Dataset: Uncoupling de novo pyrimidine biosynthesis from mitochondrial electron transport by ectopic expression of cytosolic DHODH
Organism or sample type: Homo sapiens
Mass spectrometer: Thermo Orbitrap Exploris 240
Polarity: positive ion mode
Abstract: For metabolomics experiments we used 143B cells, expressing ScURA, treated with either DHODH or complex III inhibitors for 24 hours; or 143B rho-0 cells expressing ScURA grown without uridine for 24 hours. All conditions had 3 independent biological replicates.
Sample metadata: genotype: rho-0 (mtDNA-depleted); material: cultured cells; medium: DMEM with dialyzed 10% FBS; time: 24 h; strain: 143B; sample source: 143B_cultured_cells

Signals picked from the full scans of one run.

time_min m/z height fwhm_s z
1.29 413.253 4.1e5 16 -
1.29 101.303 3.7e5 7 -
1.29 246.152 3.6e5 9 -
1.29 404.155 3.6e5 12 -
1.29 524.299 3.3e5 21 -
1.29 415.211 3.0e5 8 -
1.29 418.223 2.8e5 20 -
1.29 108.060 2.8e5 15 -
1.29 328.321 2.7e5 10 -
1.29 269.211 2.6e5 11 -
1.29 343.169 2.4e5 9 -
1.29 212.098 2.2e5 7 -
1.29 311.180 2.2e5 12 -
1.29 326.305 1.5e5 10 -
1.31 277.180 7.7e5 20 -
1.31 404.176 6.9e5 16 -
1.31 315.174 6.1e5 22 -
1.31 69.033 5.7e5 15 -
1.31 525.375 5.6e5 18 -
1.31 557.286 4.8e5 22 -
1.31 121.066 4.1e5 7 -
1.31 412.181 4.1e5 15 -
1.31 97.046 3.5e5 5 -
1.31 344.243 3.5e5 16 -
1.31 278.211 3.5e5 19 -
1.31 262.144 3.1e5 10 -
1.31 283.283 3.0e5 13 -
1.31 398.263 2.5e5 7 -
1.31 71.049 2.2e5 18 -
1.31 83.049 1.9e5 11 -
1.32 265.107 1.0e6 15 -
1.32 226.925 7.4e5 14 -
1.32 530.288 6.4e5 17 -
1.32 434.339 6.1e5 20 -
1.32 480.344 5.9e5 7 -
1.32 460.269 5.8e5 20 -
1.32 524.335 5.5e5 14 -
1.32 550.351 4.8e5 21 -
1.32 510.392 4.8e5 15 -
1.32 297.242 4.8e5 9 -
1.32 483.364 4.1e5 17 -
1.32 496.304 3.7e5 4 -
1.32 249.206 3.7e5 12 -
1.32 483.327 3.5e5 9 -
1.32 272.186 3.1e5 15 -
1.32 359.165 2.5e5 8 -
1.32 558.319 2.4e5 13 -
1.32 223.169 2.4e5 19 -
1.34 263.091 1.0e6 19 -
1.34 508.376 8.4e5 22 -
1.34 255.159 6.6e5 9 -
1.34 432.257 5.0e5 11 -
1.34 401.160 5.0e5 18 -
1.34 101.051 4.5e5 19 -
1.34 96.794 4.5e5 19 -
1.34 387.138 3.8e5 12 -
1.34 312.217 3.3e5 13 -
1.34 87.820 3.1e5 7 -
1.34 241.180 2.3e5 10 -
1.35 404.264 4.3e5 7 -
1.35 799.370 3.5e5 11 -
1.35 387.145 3.4e5 9 -
1.35 145.050 3.3e5 18 -
1.35 386.254 3.1e5 20 -
1.35 281.097 2.3e5 15 -
1.35 247.227 2.1e5 12 -
1.35 87.932 2.0e5 9 -
1.37 316.285 6.4e5 18 -
1.37 127.039 6.3e5 15 -
1.37 97.046 4.3e5 5 -
1.37 85.028 4.0e5 15 -
1.37 448.233 3.5e5 16 -
1.37 503.296 2.1e5 8 -
1.39 387.159 1.1e6 16 -
1.39 176.071 1.1e6 7 -
1.39 183.078 1.0e6 9 -
1.39 297.262 8.2e5 19 -
1.39 403.175 6.8e5 14 -
1.39 281.267 6.2e5 20 -
1.39 474.248 5.7e5 19 -
1.39 418.187 4.9e5 15 -
1.39 793.389 4.8e5 8 -
1.39 508.181 4.7e5 16 -
1.39 435.247 4.6e5 19 -
1.39 544.339 4.3e5 14 -
1.39 101.303 4.2e5 5 -
1.39 227.200 4.1e5 17 -
1.39 395.243 3.7e5 17 -
1.39 295.246 2.8e5 18 -
1.39 279.232 2.7e5 16 -
1.39 258.206 2.4e5 5 -
1.39 399.358 2.2e5 10 -
1.40 282.105 9.5e5 19 -
1.40 312.253 7.8e5 18 -
1.40 239.128 7.5e5 13 -
1.40 195.138 4.4e5 15 -
1.40 411.358 3.9e5 10 -
1.40 438.298 3.8e5 19 -
1.40 436.355 3.4e5 20 -
1.40 119.050 2.8e5 9 -
